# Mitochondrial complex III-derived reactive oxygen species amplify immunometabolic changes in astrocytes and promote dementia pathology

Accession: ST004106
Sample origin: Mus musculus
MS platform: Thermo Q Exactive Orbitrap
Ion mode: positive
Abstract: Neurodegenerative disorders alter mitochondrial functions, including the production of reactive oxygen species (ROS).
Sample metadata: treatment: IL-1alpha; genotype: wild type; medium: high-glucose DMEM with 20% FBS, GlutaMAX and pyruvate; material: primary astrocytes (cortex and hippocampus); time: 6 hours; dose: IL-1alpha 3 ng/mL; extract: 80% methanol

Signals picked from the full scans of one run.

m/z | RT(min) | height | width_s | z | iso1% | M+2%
165.066 | 16.06 | 3.3e4 | 86 | - | - | -
322.915 | 16.06 | 3.1e4 | 10 | - | - | -
184.045 | 16.11 | 1.6e5 | 204 | - | - | -
175.103 | 16.11 | 4.6e4 | 10 | - | - | -
170.081 | 16.11 | 3.3e4 | 28 | - | - | -
150.055 | 16.11 | 3.2e4 | 155 | - | - | -
241.154 | 16.13 | 5.1e4 | 302 | - | - | -
175.142 | 16.13 | 4.6e4 | 9 | - | - | -
187.037 | 16.13 | 4.0e4 | 106 | - | - | -
142.035 | 16.15 | 8.7e4 | 214 | - | - | -
195.123 | 16.15 | 5.7e4 | 116 | - | - | -
174.112 | 16.15 | 3.4e4 | 51 | - | - | -
215.157 | 16.17 | 5.2e4 | 350 | - | - | -
175.179 | 16.17 | 4.9e4 | 29 | - | - | -
168.123 | 16.17 | 3.1e4 | 102 | - | - | -
70.065 | 16.19 | 1.6e5 | 14 | - | - | -
513.000 | 16.19 | 6.2e4 | 28 | - | - | -
415.036 | 16.19 | 5.9e4 | 24 | - | - | -
118.082 | 16.19 | 4.8e4 | 22 | - | - | -
73.063 | 16.19 | 4.0e4 | 25 | - | - | -
295.077 | 16.21 | 3.4e5 | 28 | 1 | 9 | -
386.206 | 16.21 | 1.5e5 | 24 | - | - | -
343.193 | 16.21 | 3.3e4 | 18 | - | - | -
100.112 | 16.21 | 3.1e4 | 250 | - | - | -
317.059 | 16.23 | 1.7e5 | 25 | - | - | -
491.018 | 16.23 | 7.7e4 | 24 | - | - | -
112.087 | 16.23 | 7.3e4 | 361 | - | - | -
371.199 | 16.23 | 4.1e4 | 18 | - | - | -
373.054 | 16.23 | 3.8e4 | 21 | - | - | -
536.164 | 16.23 | 3.3e4 | 62 | - | - | -
165.058 | 16.23 | 3.2e4 | 19 | - | - | -
349.230 | 16.25 | 2.2e5 | 15 | 1 | 15 | -
257.109 | 16.25 | 2.1e5 | 25 | - | - | -
219.082 | 16.25 | 1.6e5 | 25 | - | - | -
336.091 | 16.25 | 1.3e5 | 27 | - | - | -
295.065 | 16.25 | 1.2e5 | 24 | - | - | -
114.102 | 16.25 | 5.2e4 | 25 | - | - | -
469.175 | 16.25 | 4.2e4 | 19 | - | - | -
399.050 | 16.25 | 4.0e4 | 25 | - | - | -
357.074 | 16.25 | 3.6e4 | 21 | - | - | -
202.122 | 16.25 | 3.4e4 | 333 | - | - | -
179.063 | 16.25 | 3.3e4 | 64 | - | - | -
144.138 | 16.25 | 3.3e4 | 183 | - | - | -
437.005 | 16.25 | 3.2e4 | 24 | - | - | -
70.065 | 16.27 | 1.6e5 | 16 | - | - | -
415.023 | 16.27 | 1.0e5 | 25 | - | - | -
298.135 | 16.27 | 8.9e4 | 23 | - | - | -
434.068 | 16.27 | 3.4e4 | 16 | - | - | -
163.140 | 16.27 | 3.2e4 | 14 | - | - | -
175.103 | 16.30 | 9.7e4 | 6 | - | - | -
469.190 | 16.30 | 4.9e4 | 13 | - | - | -
175.109 | 16.32 | 2.5e5 | 32 | - | - | -
279.091 | 16.32 | 1.6e5 | 28 | - | - | -
175.131 | 16.32 | 1.3e5 | 29 | - | - | -
371.212 | 16.32 | 1.1e5 | 16 | - | - | -
355.085 | 16.32 | 9.3e4 | 24 | - | - | -
253.096 | 16.32 | 6.7e4 | 24 | - | - | -
213.074 | 16.32 | 6.1e4 | 24 | - | - | -
118.082 | 16.32 | 5.3e4 | 20 | - | - | -
172.116 | 16.32 | 4.0e4 | 308 | - | - | -
361.093 | 16.32 | 3.6e4 | 16 | - | - | -
150.091 | 16.32 | 3.3e4 | 19 | - | - | -
180.074 | 16.32 | 3.2e4 | 18 | - | - | -
202.180 | 16.34 | 3.7e5 | 383 | - | - | -
185.059 | 16.34 | 6.3e4 | 109 | - | - | -
160.097 | 16.34 | 4.1e4 | 96 | - | - | -
157.097 | 16.34 | 3.6e4 | 91 | - | - | -
165.057 | 16.34 | 3.1e4 | 31 | - | - | -
74.096 | 16.36 | 2.1e5 | 415 | - | - | -
124.024 | 16.36 | 1.8e5 | 276 | 1 | 17 | -
317.046 | 16.36 | 1.4e5 | 27 | 1 | 21 | -
157.108 | 16.36 | 8.3e4 | 28 | - | - | -
116.143 | 16.36 | 7.6e4 | 367 | - | - | -
181.162 | 16.36 | 7.3e4 | 358 | - | - | -
167.055 | 16.36 | 5.9e4 | 243 | - | - | -
171.095 | 16.36 | 4.4e4 | 302 | - | - | -
511.010 | 16.36 | 3.5e4 | 19 | - | - | -
393.041 | 16.38 | 1.4e5 | 27 | - | - | -
175.099 | 16.38 | 7.8e4 | 11 | - | - | -
534.981 | 16.38 | 3.8e4 | 15 | - | - | -
126.091 | 16.38 | 3.4e4 | 315 | - | - | -
170.081 | 16.38 | 3.1e4 | 52 | - | - | -
168.052 | 16.40 | 4.4e4 | 275 | - | - | -
108.044 | 16.42 | 3.9e4 | 85 | - | - | -
210.100 | 16.44 | 4.9e4 | 89 | - | - | -
285.009 | 16.44 | 4.8e4 | 85 | - | - | -
203.183 | 16.49 | 4.8e4 | 356 | - | - | -
902.200 | 16.51 | 3.5e4 | 14 | - | - | -
436.866 | 16.51 | 3.4e4 | 68 | - | - | -
118.082 | 16.55 | 5.6e4 | 22 | - | - | -
140.070 | 16.55 | 3.3e4 | 90 | - | - | -
414.884 | 16.57 | 5.0e4 | 73 | - | - | -
322.965 | 16.59 | 8.9e4 | 78 | - | - | -
330.072 | 16.61 | 3.8e4 | 79 | - | - | -
319.978 | 16.61 | 3.1e4 | 72 | - | - | -
300.983 | 16.64 | 1.8e5 | 97 | 1 | 17 | -
379.915 | 16.64 | 8.7e4 | 75 | - | - | -
88.112 | 16.66 | 2.5e5 | 655 | - | - | -
357.933 | 16.66 | 9.1e4 | 96 | - | - | -
337.933 | 16.66 | 3.4e4 | 94 | - | - | -
412.894 | 16.72 | 4.9e4 | 80 | - | - | -
118.082 | 16.77 | 5.3e4 | 73 | - | - | -
539.999 | 16.83 | 3.1e4 | 16 | - | - | -
360.032 | 16.85 | 7.6e4 | 13 | - | - | -
385.072 | 16.85 | 6.6e4 | 17 | 1 | 31 | -
226.073 | 16.85 | 5.5e4 | 75 | - | - | -
366.040 | 16.87 | 9.1e4 | 17 | - | - | -
464.003 | 16.87 | 5.6e4 | 14 | - | - | -
464.018 | 16.87 | 5.1e4 | 17 | - | - | -
118.082 | 16.87 | 4.1e4 | 16 | - | - | -
304.066 | 16.89 | 1.1e5 | 14 | - | - | -
442.022 | 16.89 | 5.9e4 | 17 | - | - | -
276.071 | 16.89 | 3.5e4 | 13 | - | - | -
407.054 | 16.92 | 3.8e4 | 16 | - | - | -
561.981 | 16.92 | 3.1e4 | 16 | - | - | -
163.140 | 16.92 | 3.1e4 | 35 | - | - | -
147.076 | 16.94 | 3.6e5 | 75 | 1 | 6 | -
130.159 | 16.94 | 2.5e5 | 420 | - | - | -
204.044 | 16.96 | 7.2e4 | 139 | - | - | -
234.077 | 17.02 | 1.4e5 | 172 | - | - | -
458.847 | 17.05 | 4.9e4 | 67 | - | - | -
299.978 | 17.05 | 3.6e4 | 75 | - | - | -
202.107 | 17.05 | 3.4e4 | 106 | - | - | -
341.959 | 17.07 | 3.7e4 | 72 | - | - | -
245.980 | 17.09 | 4.1e4 | 70 | - | - | -
393.297 | 17.13 | 3.9e4 | 63 | - | - | -
264.011 | 17.16 | 4.3e4 | 103 | - | - | -
107.070 | 17.18 | 2.3e5 | 370 | - | - | -
223.041 | 17.22 | 4.5e4 | 73 | - | - | -
355.944 | 17.22 | 4.1e4 | 74 | - | - | -
259.956 | 17.22 | 3.1e4 | 97 | - | - | -
158.922 | 17.24 | 5.4e4 | 73 | - | - | -
104.992 | 17.27 | 4.5e4 | 74 | - | - | -
401.897 | 17.27 | 3.8e4 | 69 | - | - | -
363.941 | 17.31 | 3.1e4 | 70 | - | - | -
203.060 | 17.33 | 1.1e5 | 148 | - | - | -
432.887 | 17.33 | 4.2e4 | 77 | - | - | -
244.983 | 17.33 | 3.4e4 | 65 | - | - | -
265.025 | 17.35 | 4.4e4 | 97 | - | - | -
240.924 | 17.38 | 6.4e4 | 90 | - | - | -
375.936 | 17.38 | 3.1e4 | 51 | - | - | -
176.139 | 17.40 | 4.7e4 | 90 | - | - | -
162.034 | 17.42 | 7.6e4 | 138 | - | - | -
423.950 | 17.42 | 3.6e4 | 67 | - | - | -
227.060 | 17.44 | 3.2e5 | 195 | 1 | 10 | -
227.069 | 17.44 | 6.9e4 | 271 | - | - | -
313.933 | 17.44 | 4.4e4 | 70 | - | - | -
118.083 | 17.46 | 3.9e4 | 9 | - | - | -
344.897 | 17.46 | 3.8e4 | 68 | - | - | -
240.011 | 17.49 | 9.1e4 | 82 | - | - | -
329.005 | 17.49 | 6.1e4 | 104 | - | - | -
284.959 | 17.51 | 1.2e5 | 61 | 1 | 15 | -
262.906 | 17.53 | 1.2e5 | 72 | - | - | -
183.974 | 17.53 | 1.2e5 | 79 | - | - | -
300.891 | 17.53 | 6.3e4 | 70 | - | - | -
298.944 | 17.53 | 5.9e4 | 67 | - | - | -
322.915 | 17.53 | 5.8e4 | 64 | - | - | -
331.944 | 17.53 | 5.8e4 | 73 | - | - | -
265.965 | 17.53 | 5.2e4 | 82 | - | - | -
161.117 | 17.53 | 5.1e4 | 365 | - | - | -
454.869 | 17.53 | 4.4e4 | 65 | - | - | -
346.981 | 17.53 | 4.1e4 | 67 | - | - | -
264.028 | 17.53 | 4.0e4 | 99 | - | - | -
377.925 | 17.53 | 3.6e4 | 72 | - | - | -
359.915 | 17.53 | 3.6e4 | 70 | - | - | -
